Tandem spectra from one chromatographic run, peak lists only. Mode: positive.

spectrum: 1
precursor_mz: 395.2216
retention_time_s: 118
m/e	Intensity [%]
363.1988	11
339.1948	14
328.1447	20
322.1724	8
314.1794	7
301.1465	8
296.1661	8
267.1200	18
266.1262	100
252.1714	8
249.0995	39
248.1102	19
238.1270	7
235.1244	7
221.1038	14
218.1165	13
217.1184	42
209.0899	7
207.1056	12
183.1496	11
181.0921	9
155.0961	38
130.0524	14
123.0562	13
111.0582	7
110.0709	85
101.0675	7
70.0673	9

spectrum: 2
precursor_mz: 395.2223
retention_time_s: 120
m/e	Intensity [%]
363.1850	10
339.1961	5
328.1355	13
300.1421	13
267.1281	8
266.1255	100
249.0980	31
248.1177	10
235.1183	9
222.1114	7
221.1008	13
217.1170	43
216.0828	5
211.1454	7
208.1095	7
199.1080	10
198.1265	8
183.1471	9
181.0984	6
176.0812	6
168.0956	7
166.0585	5
164.0849	5
155.0933	48
123.0587	7
111.0778	6
110.0707	83
70.0663	8

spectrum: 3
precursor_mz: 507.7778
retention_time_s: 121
m/e	Intensity [%]
474.2223	15
473.2139	17
446.2156	19
364.1795	19
363.1822	58
358.1230	14
347.1624	13
346.1503	15
345.1729	28
328.6944	21
328.1810	21
315.1665	26
314.1721	56
295.1374	13
291.1214	13
286.1402	12
275.0367	19
272.1425	17
266.1199	40
246.1147	21
239.1352	22
237.1188	14
227.1170	17
218.1208	26
217.1192	100
208.1195	19
191.0783	31
110.0727	14

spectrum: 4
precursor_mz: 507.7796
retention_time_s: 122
m/e	Intensity [%]
491.2359	10
474.2086	21
473.2276	12
446.2161	11
363.1794	24
346.1510	22
345.1635	20
337.1900	9
328.6861	10
328.1792	16
327.1604	9
315.1740	11
314.1732	57
266.1256	40
249.0934	9
246.1187	16
237.1197	12
235.1193	14
226.1172	10
218.1224	14
217.1176	100
208.1044	14
191.0833	14
181.0948	15
180.1099	8
155.0936	8
110.0712	21
70.0674	11

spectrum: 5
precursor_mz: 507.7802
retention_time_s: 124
m/e	Intensity [%]
491.2354	17
474.2172	41
446.2116	19
363.1789	62
346.1537	35
345.1628	26
328.6795	13
328.1848	17
318.1561	14
315.1754	17
314.1726	100
300.1444	11
296.1567	28
266.1271	55
246.1226	26
235.1187	18
218.1240	32
217.1176	90
213.1198	27
209.0914	12
208.1114	13
181.0925	21
180.1166	15
173.0919	11
166.0572	13
155.0904	25
110.0714	23
70.0660	18

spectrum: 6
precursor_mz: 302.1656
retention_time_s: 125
m/e	Intensity [%]
269.0443	8
262.1263	9
261.1257	27
244.1269	17
234.1249	10
233.1302	81
232.1007	10
227.1047	37
223.9963	8
198.1326	13
197.1279	50
195.0523	9
183.1277	8
180.1218	9
170.1363	26
169.1346	43
168.0770	9
152.0822	15
147.0804	44
143.1130	11
137.0724	27
136.0761	29
130.0511	20
91.0512	19
86.0971	21
84.0446	31
72.0863	12
70.0682	100

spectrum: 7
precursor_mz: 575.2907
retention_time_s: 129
m/e	Intensity [%]
447.2553	27
429.2210	23
428.2165	100
406.1584	9
364.1918	10
342.1764	15
331.1628	66
314.1461	12
304.1961	11
292.1011	10
254.1184	15
245.1270	40
244.1306	24
230.1143	14
229.1527	24
226.1134	30
217.1337	63
212.1377	10
203.1009	10
198.1189	18
195.1104	11
187.1039	10
162.8463	14
159.0941	9
141.1019	18
129.0604	9
120.0802	14
101.0739	10

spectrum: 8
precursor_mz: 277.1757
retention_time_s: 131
m/e	Intensity [%]
266.1852	7
265.2082	6
264.2070	22
244.1310	25
236.1774	6
227.1031	18
212.1449	12
211.1435	88
209.1495	6
197.1262	25
195.1501	7
194.1255	17
190.0902	6
184.1527	29
183.1492	100
169.1315	34
165.1346	8
151.1184	12
147.0739	36
142.1037	7
137.0736	9
130.0493	23
115.0874	19
98.0641	14
86.0984	37
84.0445	29
71.0690	10
70.0667	65

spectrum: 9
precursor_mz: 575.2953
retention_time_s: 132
m/e	Intensity [%]
558.2840	8
531.3055	9
530.2947	24
470.2395	8
447.2582	21
429.2184	14
428.2125	94
378.1162	6
351.2102	15
350.2010	13
331.1566	29
304.1946	9
251.1454	8
246.1224	7
245.1259	46
244.1264	20
234.1054	15
230.1240	10
229.1554	6
226.1223	23
217.1321	100
216.0961	6
198.1298	9
195.1181	6
121.0849	10
120.0833	28
110.0698	8
70.0673	12

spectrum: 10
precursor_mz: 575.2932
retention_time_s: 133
m/e	Intensity [%]
530.2916	7
442.2446	12
429.2151	28
428.2116	100
341.1721	9
333.1669	10
332.1643	10
331.1595	75
314.1388	26
304.1956	8
266.1078	13
246.1284	14
245.1288	66
234.1154	37
230.1133	7
229.1291	7
227.1230	13
226.1210	35
218.1416	9
217.1285	65
216.0974	16
199.0723	13
198.1259	22
195.1120	13
120.0815	35
115.0875	8
101.0740	16
98.0595	11

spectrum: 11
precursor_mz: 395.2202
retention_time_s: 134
m/e	Intensity [%]
390.1215	14
363.1786	13
345.1670	20
339.2031	29
322.1783	15
321.1750	13
314.1596	16
306.1895	11
297.1229	11
266.1235	73
265.1277	11
249.1014	38
248.1121	15
240.0825	12
233.1253	15
229.1544	37
226.1646	11
218.1270	11
217.1166	62
213.1230	11
184.1495	20
184.0664	13
183.1509	32
155.0952	59
110.0711	100
98.0595	11
84.0631	14
70.0679	15

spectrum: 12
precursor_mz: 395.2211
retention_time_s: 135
m/e	Intensity [%]
363.1767	22
345.1740	14
339.2116	20
334.1986	11
328.1474	11
315.1737	11
314.1672	26
277.1130	12
267.1341	12
266.1232	89
254.1087	12
250.1077	16
249.0941	23
248.1113	13
235.1212	18
229.1550	33
225.1371	14
218.1177	11
217.1185	38
203.1013	13
183.1489	23
169.0592	15
155.0938	100
136.0758	10
111.0754	18
110.0726	73
86.0973	16
82.0709	11

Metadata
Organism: Pseudomonas aeruginosa
MS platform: microTOF LC
Preparation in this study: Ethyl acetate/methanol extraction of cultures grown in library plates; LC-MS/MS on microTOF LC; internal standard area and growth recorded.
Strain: PA14
Genotype: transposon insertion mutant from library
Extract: ethyl acetate/methanol
Dataset: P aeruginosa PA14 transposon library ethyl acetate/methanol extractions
